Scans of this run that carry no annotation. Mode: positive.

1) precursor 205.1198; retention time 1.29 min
143.0760	100
146.0635	86
118.0703	80
144.0826	39
91.0558	39
115.0571	37
130.0669	34
132.0829	29
117.0632	27
147.0681	20
159.0945	20
170.0596	19
142.0693	16
119.0755	12
133.0884	10
158.1077	8
97.0698	7
116.0599	7

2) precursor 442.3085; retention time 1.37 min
230.1161	100
213.1032	15
231.1161	14
169.1371	13
70.0661	10
185.1739	9
244.1316	8
71.0772	7
188.0739	7
208.1021	6
216.1413	6
230.1913	6
205.1061	6
86.1010	5
173.1312	5
96.0861	5
133.0659	5
155.0762	4

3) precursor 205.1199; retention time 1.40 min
146.0616	100
143.0777	75
118.0695	61
115.0592	41
170.0634	35
130.0710	33
144.0833	26
142.0700	23
147.0682	21
117.0639	19
159.0938	16
188.0798	12
145.0896	10
132.0846	10
116.0630	9
91.0556	7
155.0605	6
94.0417	6

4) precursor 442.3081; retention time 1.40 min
230.1165	100
86.0996	24
213.0912	20
231.1094	11
147.0780	9
245.1093	7
293.1856	7
294.1578	7
200.0893	7
211.1015	6
158.0593	6
70.0632	6
149.0169	6
185.1664	6
380.2468	6
173.1314	4
244.1323	4
214.1193	4

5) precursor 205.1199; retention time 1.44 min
118.0687	100
146.0644	96
143.0764	96
144.0858	54
115.0590	49
142.0699	34
91.0564	26
130.0710	22
132.0843	21
170.0649	20
117.0655	20
116.0621	19
159.0934	17
147.0727	16
188.0756	10
119.0703	10
145.0877	8
155.0715	7

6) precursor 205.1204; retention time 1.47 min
118.0694	100
146.0643	98
143.0777	87
144.0823	49
142.0674	37
115.0604	34
159.0961	29
117.0632	21
188.0741	20
92.0620	18
91.0557	16
130.0698	16
132.0865	15
147.0650	15
170.0661	15
119.0688	8
160.0944	5
141.0573	5

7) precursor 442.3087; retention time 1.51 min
230.1190	100
231.1188	20
213.0948	16
244.1375	15
227.1123	10
70.0652	8
113.0645	8
86.0975	7
339.1126	6
185.1708	6
169.1412	6
247.0485	6
215.1022	5
391.2626	5
280.0421	5
170.1415	4

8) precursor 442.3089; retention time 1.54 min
230.1179	100
231.1250	43
213.0925	41
244.1324	28
227.1148	26
185.1699	23
147.0811	17
143.1237	15
248.0115	13
70.0706	12
169.1288	12
188.0758	11
305.1691	11
72.0856	10
155.1159	10
201.1272	10
107.9260	9
116.0733	9

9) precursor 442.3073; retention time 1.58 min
230.1184	100
213.0939	30
244.1349	13
231.1156	10
185.1708	9
198.1198	7
173.1334	7
197.1332	6
227.1096	6
86.0987	6
100.0755	6
87.0620	5
258.1110	5
116.0735	5
233.0745	5
70.0657	4
349.0454	4
183.1180	4

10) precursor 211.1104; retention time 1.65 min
168.0716	100
196.0658	69
183.0965	62
197.0709	21
193.0802	20
95.0455	13
155.1555	11
131.0661	10
184.1456	9
138.1351	9
137.0808	8
164.0610	7

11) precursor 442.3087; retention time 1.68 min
230.1181	100
244.1334	90
147.0816	38
185.1678	28
213.0925	17
173.1290	12
133.0660	12
245.1338	12
227.1050	11
197.1326	9
231.1158	9
116.0734	8
130.0513	7
169.1404	7
148.0768	6
87.0593	6
403.6915	5
184.1023	5

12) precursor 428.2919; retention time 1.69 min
244.1324	100
147.0799	17
227.0987	9
388.7206	9
197.1338	8
242.0848	7
183.1177	7
245.1595	7
174.0636	6
98.0707	6
200.1343	6
415.1962	6
158.1474	5

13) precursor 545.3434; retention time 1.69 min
215.1417	100
230.1163	82
203.1056	40
316.1961	23
298.1883	20
344.1411	16
184.1196	14
216.1509	14
331.1599	12
213.0869	11
119.0894	9
144.0634	9
171.1183	9
181.0963	9
212.1029	8
70.0707	8
205.0607	8
297.1388	8

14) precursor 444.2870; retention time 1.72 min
244.1336	100
173.1353	30
147.0805	28
227.1042	11
245.1441	8
230.1253	7
70.0708	7
197.1376	6
185.1634	6
213.0930	5
115.0813	4

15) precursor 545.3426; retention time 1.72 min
215.1428	100
230.1197	80
316.1908	25
119.0869	23
331.1616	16
527.2819	14
298.1777	14
203.1031	14
195.0831	13
285.1649	13
212.1058	9
216.1471	8
245.0825	8
153.1056	7
213.0857	6
140.0750	6
231.1147	6
184.1284	6

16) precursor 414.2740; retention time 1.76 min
244.1344	100
147.0858	24
213.1297	20
227.1122	8
70.0707	8
228.1024	8
171.1325	8
144.0481	7
307.0989	7
102.0554	6
202.1140	6
156.1578	6
145.0750	5
84.0436	5
86.0952	5
181.1221	5
132.1046	5
199.1144	5

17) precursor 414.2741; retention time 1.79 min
244.1350	100
213.1275	43
147.0789	38
227.1062	17
116.0736	12
245.1332	10
171.1238	9
130.0487	9
70.0674	8
86.1013	8
143.1242	7
328.1006	6
214.1298	5
163.0833	5
180.1201	5
198.1252	5
219.1127	4
229.1614	4

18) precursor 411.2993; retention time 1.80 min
213.1258	100
244.1363	54
147.0805	27
171.1581	14
214.1285	7
70.0715	6
143.1242	6
155.0449	6
183.1181	6
185.0726	6
116.0774	5
130.0542	5
264.0953	5
300.2079	5
227.1051	5
331.0978	4
72.0873	4
154.1098	4

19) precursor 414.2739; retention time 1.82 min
244.1324	100
213.1282	76
147.0809	31
70.0700	27
227.1088	25
116.0735	24
86.1003	18
214.1278	14
130.0511	8
71.0721	8
245.1327	7
143.1242	7
187.0811	5
229.1554	5
117.0783	5
246.1420	5
110.0757	4
171.1496	4

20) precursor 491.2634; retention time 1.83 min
182.0495	100
229.1598	96
171.0839	48
341.1859	40
246.0459	36
244.1346	28
154.0536	27
120.0866	25
215.1461	21
263.0760	21
217.1319	21
147.0840	19
427.2153	19
230.1641	17
245.1299	15
264.0744	14
157.0674	13
410.1887	13

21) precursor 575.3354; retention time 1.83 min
428.2132	100
331.1646	51
217.1385	41
245.1285	33
227.1108	26
332.1663	24
120.0830	21
70.0655	19
234.1109	17
314.1487	16
216.1097	14
215.1458	14
244.1348	13
235.1087	10
188.1112	10
470.2273	10
359.1892	9
429.2159	9

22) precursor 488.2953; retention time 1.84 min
229.1622	100
182.0500	70
244.1367	51
217.1382	29
341.1872	27
245.1399	26
169.1376	13
120.0860	13
263.0822	9
157.9313	9
199.0809	8
231.0952	8
424.1546	8
84.0846	8
427.2321	8
226.1223	8
242.1249	8
343.1991	8

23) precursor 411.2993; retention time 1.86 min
213.1271	100
171.1510	13
214.1300	10
70.0708	6
116.0740	5

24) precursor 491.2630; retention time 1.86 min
229.1590	100
182.0471	36
171.0774	21
215.1422	20
183.1523	17
164.0368	14
244.1333	13
217.1378	12
230.1577	10
263.0698	10
147.0819	10
245.1347	9
341.1842	8
101.0278	8
247.1322	8
246.0474	7
199.0718	7
221.0648	6

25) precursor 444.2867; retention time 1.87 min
244.1332	100
147.0794	69
245.1294	20
227.1083	18
246.1383	17
213.0939	17
263.1138	13
130.0575	12
181.1050	11
173.1351	10
211.0874	10
169.0877	9
230.1174	9
86.1012	9
185.1764	9
294.1688	9
442.2952	8
163.0994	8

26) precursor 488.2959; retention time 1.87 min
229.1580	100
217.1361	57
244.1395	41
341.1880	40
182.0505	37
86.1012	24
120.0851	21
215.1407	18
171.0827	16
183.1523	14
263.1040	14
218.1423	12
228.0624	12
199.0808	11
209.1169	10
245.1406	10
136.0414	9
158.0673	9

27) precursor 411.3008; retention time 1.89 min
213.1278	100
214.1313	13
171.1544	11
116.0738	10
70.0681	5

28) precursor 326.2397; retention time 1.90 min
213.1266	100
185.1679	17
98.0645	15
229.1639	13
110.0802	11
183.1552	7
116.0771	6
120.0487	6
72.0858	6
89.0657	6
220.1018	6
166.0842	5
170.1171	5
214.1239	5
265.1216	5
146.0364	5
189.1266	5
252.0740	5

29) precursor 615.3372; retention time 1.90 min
247.1151	100
369.1815	31
351.1719	28
240.1383	27
248.1200	15
129.1058	14
222.1319	11
209.0929	9
150.0605	7
370.1863	7
323.1672	6
376.1528	6
340.1400	6
181.0997	6
358.1571	6
466.2319	5
229.1618	5
195.1085	5

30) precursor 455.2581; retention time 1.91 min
215.1430	100
84.0495	13
217.1268	12
376.0698	11
177.0874	11
230.1175	10
278.7856	10
324.1635	10
70.0708	9
208.1025	9
290.1161	9
196.0616	9
271.1020	9
310.1338	9
451.2221	9
111.0743	9
167.0879	9
171.0783	9

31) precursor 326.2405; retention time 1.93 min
213.1288	100
86.1016	30
116.0757	23
214.1290	17
183.1570	14
185.1697	11
229.1588	10
98.0707	9
230.1560	8
84.0846	7
70.0682	6
114.0973	6
273.1417	6
157.0832	6
227.1296	6
156.1260	5
248.1123	5
265.0488	5

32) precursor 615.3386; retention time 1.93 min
247.1151	100
369.1770	32
129.1055	28
229.1639	25
368.1604	23
240.1365	17
142.0888	14
222.1238	13
258.1146	12
244.1323	12
150.0638	12
333.1651	11
351.1614	11
353.6690	9
194.0762	9
259.1095	9
155.0368	9
249.1141	8

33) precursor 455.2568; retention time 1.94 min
215.1449	100
195.0809	17
211.1450	14
86.0953	9
84.0472	9
345.9320	9
216.1468	8
245.1190	7
169.1374	6
147.1076	6
355.1810	6
173.0979	6
276.1417	6
297.1610	6
311.0660	5
133.1102	5
140.0749	5
244.1025	5

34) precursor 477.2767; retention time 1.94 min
229.1579	100
151.0668	43
378.1380	35
230.1594	24
150.0573	21
281.0784	19
249.0981	19
168.0708	18
263.0630	17
157.1000	16
245.0894	11
318.1662	11
197.1339	11
214.0561	11
277.0746	10
344.1796	10
413.2246	10
213.1161	9

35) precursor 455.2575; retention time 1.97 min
215.1441	100
213.0886	22
245.1194	19
195.0809	16
216.1458	14
132.1046	11
183.1523	9
70.0692	9
167.0886	9
84.0455	8
169.1386	8
153.1136	7
229.1541	7
124.0908	7
217.1455	7
373.1335	7
230.1107	6
265.1006	6

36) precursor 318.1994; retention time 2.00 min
300.1746	100
244.1720	34
227.1230	32
84.0845	25
147.1166	23
203.1234	22
181.1024	20
153.1042	18
125.0757	18
254.1323	18
301.1812	17
217.1375	16
151.0938	15
255.1189	13
198.1285	12
130.0688	12
225.1262	12
188.0673	11

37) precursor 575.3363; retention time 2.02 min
230.1184	100
428.2188	49
217.1358	48
245.1349	40
215.1453	28
331.1688	26
226.1166	23
231.1241	21
332.1428	18
244.1344	16
341.1823	16
170.1178	15
229.1565	14
342.1832	13
234.1134	13
243.1361	13
314.1400	12
224.1136	12

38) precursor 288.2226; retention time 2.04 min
86.1013	100
215.1400	29
197.1316	24
72.0845	23
87.1036	22
84.0464	20
118.0920	19
213.0974	19
70.0707	14
175.1118	12
160.1013	12
245.1292	11
129.0720	10
138.0829	10
143.1205	9
251.1537	9
117.0782	9
102.0618	8

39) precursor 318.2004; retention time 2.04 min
300.1723	100
227.1214	55
181.1057	33
102.0940	30
244.1692	28
228.1287	23
301.1734	19
255.1151	19
226.1624	15
120.0877	14
84.0904	14
153.1027	14
129.1035	12
302.1661	11
125.0796	10
316.2135	10
136.0829	9
199.1257	8

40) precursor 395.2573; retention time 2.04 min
266.1287	100
110.0752	72
155.0981	64
249.1042	51
217.1199	29
314.1765	17
156.1021	16
218.1223	16
267.1425	15
324.1602	14
315.1828	13
181.0964	13
199.1167	12
207.1253	11
221.1201	11
225.1454	11
250.1130	10
70.0682	10

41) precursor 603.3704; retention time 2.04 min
244.1348	100
197.1325	21
147.0809	13
407.1926	10
245.1350	10
233.1312	8
504.2477	8
360.1970	7
169.1376	7
227.1068	7
136.0819	5
261.1316	5

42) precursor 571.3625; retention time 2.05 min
230.1182	100
215.1421	47
243.1391	30
197.1339	12
231.1219	7
329.1871	7
213.0941	7
70.0726	6
216.1489	6
225.1285	5

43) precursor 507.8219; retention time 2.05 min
217.1228	100
314.1757	45
266.1289	37
155.0977	35
213.1275	30
474.2142	28
345.1720	27
363.1809	27
191.0896	23
181.0980	21
246.1247	21
286.1450	20
218.1178	20
110.0770	19
491.2361	16
328.6853	15
337.2027	15
475.2070	14

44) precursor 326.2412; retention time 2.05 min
229.1589	100
183.1535	87
208.1128	55
70.0707	38
86.1000	34
213.1266	26
185.1692	25
207.1028	21
276.1722	21
211.1476	16
116.0734	14
180.1159	14
181.0990	12
321.1976	12
209.0979	10
227.1185	10
83.0648	8
169.1373	8

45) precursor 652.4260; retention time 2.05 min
314.1754	100
217.1228	30
339.2039	15
634.3571	10
419.2324	9
276.1791	9
315.1767	8
322.1859	7
208.1130	7
211.1493	7
209.1050	6
296.1671	5
227.1224	5
436.2604	5
635.3615	5
321.1921	5
428.2539	5
226.1175	4

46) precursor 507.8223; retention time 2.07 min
314.1754	100
217.1232	94
363.1830	49
474.2140	35
110.0771	32
266.1306	30
345.1742	29
346.1669	27
213.1329	22
218.1244	19
235.1225	19
155.0991	19
191.0848	16
237.1232	16
315.1829	16
328.1872	15
207.1283	15
249.1050	14

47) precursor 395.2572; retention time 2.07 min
266.1272	100
155.0943	94
110.0768	84
249.1033	56
217.1284	50
267.1329	47
363.1801	44
346.1776	24
328.1527	22
207.1333	20
218.1216	20
70.0668	19
221.1027	19
300.1467	19
345.1623	17
182.0931	16
252.1552	16
327.1717	16

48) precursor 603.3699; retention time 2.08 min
244.1351	100
197.1352	16
169.1382	12
261.1300	8
407.1967	8
245.1380	7
147.0813	7
227.1096	6
233.1338	6
360.1995	5
342.1895	4

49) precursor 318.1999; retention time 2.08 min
300.1765	100
244.1699	35
217.1379	29
227.1250	27
102.0964	20
181.1055	17
84.0826	17
136.0772	16
255.1267	13
199.1260	13
203.1215	11
130.0745	10
124.0838	9
310.1565	9
96.0381	9
226.1188	9
125.0826	8
153.1065	8

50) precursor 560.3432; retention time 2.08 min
217.1228	100
231.1018	57
203.1078	42
218.1258	18
232.1044	7
330.2058	7
185.0988	7
245.1192	7
204.1117	6
140.0745	5

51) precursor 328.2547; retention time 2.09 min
229.1587	100
70.0705	19
183.1476	15
214.1317	13
184.1608	11
213.1357	10
116.0763	9
86.1013	9
72.0873	8
101.0728	8
230.1600	8
187.1464	7
297.1724	7
120.0837	7
81.0787	6
114.0975	6
155.1152	6
185.1767	6

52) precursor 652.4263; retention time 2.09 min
314.1764	100
339.2048	22
634.3553	20
217.1230	18
315.1719	17
321.2008	16
322.1974	15
208.1162	12
209.0996	11
280.2032	10
211.1482	9
436.2580	8
167.1210	6
226.1189	6
381.6533	6
201.1188	6
373.1586	6
287.1492	5

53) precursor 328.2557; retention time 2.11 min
229.1621	100
215.1429	21
116.0747	20
230.1643	16
183.1538	14
70.0688	9
211.1456	5
86.0970	5
169.1409	5
275.1903	4
110.0760	4
243.1184	4

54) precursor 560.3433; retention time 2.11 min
217.1227	100
231.1002	71
245.1199	34
203.1053	24
229.1542	13
218.1252	12
360.2035	12
244.1402	11
70.0687	10
232.1086	10
243.1284	9
263.1403	9
185.0991	8
199.1123	8
304.0582	8
429.2478	8
203.0341	7
141.1049	7

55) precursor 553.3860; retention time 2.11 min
244.1354	100
211.1505	25
183.1561	11
147.0823	9
245.1335	8
227.1048	7
212.1467	7
229.1581	7
292.2044	5
310.2218	5
110.0760	5

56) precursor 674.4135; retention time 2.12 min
244.1342	100
233.1348	14
504.2446	13
245.1343	11
147.0791	10
407.1953	8
261.1350	7
143.1245	7
171.1173	5
227.1073	5

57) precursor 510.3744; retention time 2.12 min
213.1279	100
217.1247	38
199.1477	18
314.1765	17
171.1537	15
191.0846	11
363.1823	9
214.1318	9
474.2192	8
266.1284	8
346.1575	7
237.1218	7
345.1710	7
491.2462	7
116.0700	6
235.1259	6
183.1523	5
208.1104	5

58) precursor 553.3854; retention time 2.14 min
244.1343	100
211.1469	21
147.0813	15
183.1542	14
245.1352	10
227.1045	5
310.2194	4

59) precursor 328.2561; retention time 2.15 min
229.1614	100
215.1445	43
183.1529	24
70.0687	23
230.1603	12
216.1444	10
84.0497	9
182.0967	9
129.1038	8
209.0972	8
118.9202	8
72.0927	8
90.0188	7
169.1378	7
194.0855	7
218.1804	7
276.1741	7
74.0581	7

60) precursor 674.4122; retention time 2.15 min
244.1340	100
233.1320	13
504.2484	12
261.1307	11
245.1326	9
147.0808	8
143.1224	5
268.1730	5
227.1139	4

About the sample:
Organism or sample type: Pseudomonas aeruginosa
MS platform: microTOF LC
Preparation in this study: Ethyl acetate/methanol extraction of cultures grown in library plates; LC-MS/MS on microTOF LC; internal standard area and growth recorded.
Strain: PA14
Genotype: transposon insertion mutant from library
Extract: ethyl acetate/methanol
Dataset: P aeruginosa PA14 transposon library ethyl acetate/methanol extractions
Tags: proteomics
